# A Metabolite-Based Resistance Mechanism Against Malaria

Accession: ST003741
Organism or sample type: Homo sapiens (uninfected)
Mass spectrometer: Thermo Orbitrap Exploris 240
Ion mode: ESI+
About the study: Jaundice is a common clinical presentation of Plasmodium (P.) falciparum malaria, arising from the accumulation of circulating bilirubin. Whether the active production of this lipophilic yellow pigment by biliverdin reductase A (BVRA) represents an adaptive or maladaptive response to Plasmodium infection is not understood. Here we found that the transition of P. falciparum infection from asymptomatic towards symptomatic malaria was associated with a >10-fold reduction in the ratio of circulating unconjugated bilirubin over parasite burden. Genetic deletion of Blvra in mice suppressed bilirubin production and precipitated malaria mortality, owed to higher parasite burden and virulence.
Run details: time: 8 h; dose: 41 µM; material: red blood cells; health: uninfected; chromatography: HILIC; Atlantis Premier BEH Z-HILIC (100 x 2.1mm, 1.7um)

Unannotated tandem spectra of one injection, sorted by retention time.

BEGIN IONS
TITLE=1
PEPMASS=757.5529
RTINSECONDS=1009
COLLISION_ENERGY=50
585.077 274
654.363 999
752.394 485
754.914 412
END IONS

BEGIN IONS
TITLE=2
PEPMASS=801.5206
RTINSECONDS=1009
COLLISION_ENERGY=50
984.034 661
984.358 683
1708.866 781
2162.773 898
3290.982 766
5461.376 999
END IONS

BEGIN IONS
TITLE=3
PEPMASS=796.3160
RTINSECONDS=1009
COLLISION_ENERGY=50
654.356 999
END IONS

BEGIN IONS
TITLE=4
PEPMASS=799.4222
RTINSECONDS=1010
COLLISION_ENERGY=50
553.311 512
637.335 568
654.362 999
655.367 474
694.392 649
767.443 769
768.433 930
END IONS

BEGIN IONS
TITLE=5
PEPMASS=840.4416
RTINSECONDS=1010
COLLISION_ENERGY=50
524.257 301
653.335 415
654.356 646
767.444 999
774.927 340
835.629 571
END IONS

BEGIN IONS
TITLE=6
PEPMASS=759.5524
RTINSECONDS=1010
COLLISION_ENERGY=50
405.223 562
654.369 999
655.361 707
END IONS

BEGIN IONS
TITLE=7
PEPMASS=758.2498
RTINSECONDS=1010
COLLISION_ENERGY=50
443.631 999
END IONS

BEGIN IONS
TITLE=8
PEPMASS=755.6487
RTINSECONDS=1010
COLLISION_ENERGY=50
79.784 869
82.664 931
227.483 877
228.440 835
751.015 999
END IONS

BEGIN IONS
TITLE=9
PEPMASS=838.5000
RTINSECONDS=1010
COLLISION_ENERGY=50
110.071 999
120.081 334
129.102 336
136.075 191
END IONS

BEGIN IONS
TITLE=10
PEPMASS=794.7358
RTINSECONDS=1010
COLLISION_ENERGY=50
86.096 599
110.072 999
384.328 529
432.828 485
END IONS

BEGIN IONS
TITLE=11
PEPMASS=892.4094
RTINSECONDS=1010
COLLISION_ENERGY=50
400.162 507
445.208 399
467.191 410
524.253 372
547.262 451
553.306 694
554.288 375
577.334 456
594.291 343
654.359 911
655.357 451
708.375 497
749.431 440
759.901 380
767.435 999
768.445 440
786.419 415
866.505 625
END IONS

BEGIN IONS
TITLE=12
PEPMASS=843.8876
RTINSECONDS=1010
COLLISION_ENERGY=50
654.358 999
656.363 416
660.366 397
699.868 379
754.094 383
767.445 712
840.183 590
END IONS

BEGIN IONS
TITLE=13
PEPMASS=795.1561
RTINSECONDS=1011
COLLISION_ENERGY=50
84.081 999
110.072 938
161.143 564
746.195 693
END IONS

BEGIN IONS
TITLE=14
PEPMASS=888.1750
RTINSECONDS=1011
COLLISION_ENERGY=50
93.033 148
110.071 999
120.081 348
129.103 453
312.320 144
320.178 165
484.383 151
694.591 204
882.725 178
END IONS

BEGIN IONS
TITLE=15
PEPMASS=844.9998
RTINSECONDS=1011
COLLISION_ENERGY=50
632.150 596
654.361 999
767.447 752
842.733 867
END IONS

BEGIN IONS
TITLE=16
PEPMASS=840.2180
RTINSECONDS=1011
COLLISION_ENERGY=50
586.473 999
END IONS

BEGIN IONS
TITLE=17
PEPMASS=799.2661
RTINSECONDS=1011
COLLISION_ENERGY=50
553.305 567
654.361 859
749.452 910
767.433 999
END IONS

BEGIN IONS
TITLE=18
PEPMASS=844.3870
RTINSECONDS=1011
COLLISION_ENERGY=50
654.367 544
767.438 999
END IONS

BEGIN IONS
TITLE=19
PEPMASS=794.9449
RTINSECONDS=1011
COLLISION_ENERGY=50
497.707 749
516.907 999
528.638 923
535.959 868
641.576 817
655.207 790
683.550 892
710.071 884
789.105 860
END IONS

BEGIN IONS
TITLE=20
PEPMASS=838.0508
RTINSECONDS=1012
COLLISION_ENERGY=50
94.094 296
110.072 999
120.081 398
129.102 385
214.115 324
225.052 276
454.882 364
594.235 338
END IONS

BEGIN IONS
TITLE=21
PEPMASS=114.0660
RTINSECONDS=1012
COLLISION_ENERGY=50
44.049 999
114.066 867
END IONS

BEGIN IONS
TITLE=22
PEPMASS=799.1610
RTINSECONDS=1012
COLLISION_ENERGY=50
443.900 536
524.247 572
653.324 553
654.362 999
748.427 638
767.463 675
792.846 674
END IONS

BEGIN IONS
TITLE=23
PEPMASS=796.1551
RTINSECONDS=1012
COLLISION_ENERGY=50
476.915 942
749.447 999
END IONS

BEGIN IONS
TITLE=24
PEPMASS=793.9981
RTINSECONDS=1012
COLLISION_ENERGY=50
84.081 816
86.096 665
110.071 999
180.087 600
END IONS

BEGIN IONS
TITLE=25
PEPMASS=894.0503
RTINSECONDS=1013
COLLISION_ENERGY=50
446.279 456
647.945 546
654.356 671
729.397 540
767.451 999
END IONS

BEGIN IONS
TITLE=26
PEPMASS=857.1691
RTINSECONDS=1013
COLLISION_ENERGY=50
493.743 888
664.859 999
END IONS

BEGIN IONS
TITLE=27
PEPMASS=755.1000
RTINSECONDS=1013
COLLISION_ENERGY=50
107.866 999
172.162 639
327.036 779
750.428 720
END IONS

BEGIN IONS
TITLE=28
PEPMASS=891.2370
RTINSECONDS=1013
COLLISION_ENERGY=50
400.162 270
466.278 279
467.189 371
497.217 303
524.252 286
538.228 281
546.259 256
553.309 427
637.337 391
654.360 999
655.363 494
656.371 260
749.435 316
750.436 387
767.441 946
768.443 549
820.478 385
866.508 392
END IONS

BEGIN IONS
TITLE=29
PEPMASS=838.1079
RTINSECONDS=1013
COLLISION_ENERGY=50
110.071 999
120.081 456
220.934 252
322.319 270
634.519 285
END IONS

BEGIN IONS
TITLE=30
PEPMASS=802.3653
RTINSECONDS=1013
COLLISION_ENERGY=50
802.640 999
1391.760 852
1502.113 923
END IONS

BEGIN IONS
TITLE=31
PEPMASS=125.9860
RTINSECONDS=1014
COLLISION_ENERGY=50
46.128 368
67.126 352
69.541 465
84.960 596
108.044 999
END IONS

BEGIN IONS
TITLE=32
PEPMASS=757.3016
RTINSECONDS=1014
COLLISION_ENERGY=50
425.218 434
454.261 399
466.264 395
467.190 798
553.310 636
607.350 634
630.333 604
637.328 488
654.361 999
655.362 547
749.431 535
755.095 477
END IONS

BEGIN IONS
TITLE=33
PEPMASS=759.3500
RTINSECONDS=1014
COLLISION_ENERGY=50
654.364 909
693.393 999
END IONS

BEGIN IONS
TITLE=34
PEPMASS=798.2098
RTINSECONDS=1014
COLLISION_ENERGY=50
654.363 729
749.441 735
767.438 999
795.114 916
END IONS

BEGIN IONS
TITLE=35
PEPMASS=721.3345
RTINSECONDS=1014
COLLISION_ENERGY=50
506.059 999
END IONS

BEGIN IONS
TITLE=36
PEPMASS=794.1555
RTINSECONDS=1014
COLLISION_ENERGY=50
84.081 990
110.071 999
162.977 628
356.709 569
597.819 586
616.984 573
END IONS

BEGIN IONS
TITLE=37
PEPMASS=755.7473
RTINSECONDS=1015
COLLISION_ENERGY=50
86.096 999
151.886 699
426.037 648
482.968 827
483.079 725
670.172 803
END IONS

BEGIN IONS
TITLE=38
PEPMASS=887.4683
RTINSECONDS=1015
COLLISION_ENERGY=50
431.675 842
629.966 999
END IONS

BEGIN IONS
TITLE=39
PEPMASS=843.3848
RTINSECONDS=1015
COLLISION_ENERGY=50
400.162 325
607.371 288
617.324 335
637.334 385
654.360 999
767.445 544
773.682 308
END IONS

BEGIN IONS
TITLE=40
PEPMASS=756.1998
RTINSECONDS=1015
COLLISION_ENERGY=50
84.081 739
98.327 477
110.072 999
111.481 463
169.598 371
228.432 588
300.378 429
392.594 429
END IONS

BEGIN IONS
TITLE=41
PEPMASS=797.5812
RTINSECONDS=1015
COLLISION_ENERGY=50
400.164 389
467.187 442
524.248 365
538.221 400
553.313 629
554.293 297
595.350 269
612.384 271
637.334 516
654.361 999
655.359 461
683.432 265
693.375 402
726.386 291
749.437 287
763.420 280
767.446 910
768.444 513
END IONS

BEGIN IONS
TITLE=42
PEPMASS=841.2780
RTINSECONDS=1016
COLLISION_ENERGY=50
467.192 254
538.230 291
553.309 369
636.847 201
637.325 296
654.359 999
655.360 389
656.369 254
693.387 210
749.445 337
767.442 890
768.454 388
772.426 334
772.933 258
773.427 193
791.414 213
813.417 203
820.483 246
END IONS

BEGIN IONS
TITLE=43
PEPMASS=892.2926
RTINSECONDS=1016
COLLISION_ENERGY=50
441.195 306
654.359 999
655.368 306
726.381 368
749.441 389
767.445 902
768.446 656
772.412 392
806.423 409
866.514 477
END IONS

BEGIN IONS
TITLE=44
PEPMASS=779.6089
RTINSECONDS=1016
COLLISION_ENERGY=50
871.287 947
879.811 850
913.484 999
1101.837 894
2704.512 973
4566.642 992
END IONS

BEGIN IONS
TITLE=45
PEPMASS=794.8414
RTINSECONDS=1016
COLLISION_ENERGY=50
91.900 607
110.071 999
230.160 840
295.856 657
END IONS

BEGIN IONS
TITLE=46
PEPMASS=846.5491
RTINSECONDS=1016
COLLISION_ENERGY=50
400.163 585
654.363 999
END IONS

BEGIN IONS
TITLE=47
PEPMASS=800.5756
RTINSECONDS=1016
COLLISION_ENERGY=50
622.314 989
769.434 999
END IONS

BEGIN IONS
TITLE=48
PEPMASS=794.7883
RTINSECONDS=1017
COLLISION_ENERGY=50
84.081 798
86.096 437
96.059 489
110.072 999
144.039 479
280.025 496
281.118 443
378.132 420
678.723 518
END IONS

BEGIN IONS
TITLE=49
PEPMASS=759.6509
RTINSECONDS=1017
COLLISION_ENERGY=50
654.357 999
752.898 736
END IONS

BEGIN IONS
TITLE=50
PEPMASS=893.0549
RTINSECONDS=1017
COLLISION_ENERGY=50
421.524 414
654.356 999
655.354 459
693.389 620
767.449 682
768.450 561
870.476 494
END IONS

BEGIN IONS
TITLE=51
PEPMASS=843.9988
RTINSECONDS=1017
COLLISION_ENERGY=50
400.163 453
453.214 383
456.289 402
476.263 389
553.309 629
554.282 479
654.360 999
767.441 914
768.430 487
820.494 445
829.450 535
841.102 388
END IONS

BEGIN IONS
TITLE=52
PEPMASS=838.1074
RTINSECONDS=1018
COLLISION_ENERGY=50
102.945 416
110.071 999
120.081 475
129.103 825
END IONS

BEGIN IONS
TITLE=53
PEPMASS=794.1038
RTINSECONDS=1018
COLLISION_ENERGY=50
438.014 740
451.358 788
452.072 698
460.176 701
461.863 829
531.466 786
540.649 899
542.679 854
590.875 739
611.828 689
643.285 800
663.511 792
712.097 864
759.264 721
762.624 916
771.351 864
771.859 999
783.648 776
END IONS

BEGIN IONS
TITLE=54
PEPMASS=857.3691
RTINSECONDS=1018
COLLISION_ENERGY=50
726.432 999
829.186 983
854.014 918
END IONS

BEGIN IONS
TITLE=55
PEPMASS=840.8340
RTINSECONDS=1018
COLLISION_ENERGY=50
412.217 240
445.209 296
467.190 628
476.263 294
524.247 299
553.309 538
554.286 244
637.334 350
654.357 986
656.366 341
693.389 270
749.436 439
767.442 999
768.441 358
772.427 408
791.415 242
813.423 290
820.482 333
END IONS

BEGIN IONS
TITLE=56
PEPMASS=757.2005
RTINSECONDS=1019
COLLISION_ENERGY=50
466.276 333
467.190 453
538.227 495
553.312 333
654.359 999
713.236 338
END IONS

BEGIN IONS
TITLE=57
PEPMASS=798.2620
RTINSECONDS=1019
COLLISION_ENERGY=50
641.352 595
654.359 999
767.448 901
796.146 527
END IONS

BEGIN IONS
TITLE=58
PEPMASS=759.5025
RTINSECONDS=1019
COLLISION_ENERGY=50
410.829 888
562.385 811
654.353 999
END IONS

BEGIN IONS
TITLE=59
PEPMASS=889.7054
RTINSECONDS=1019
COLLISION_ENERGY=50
638.337 673
654.365 961
767.442 999
END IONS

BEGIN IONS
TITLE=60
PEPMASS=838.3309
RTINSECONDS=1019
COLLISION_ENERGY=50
91.055 267
110.071 999
120.081 583
129.103 384
END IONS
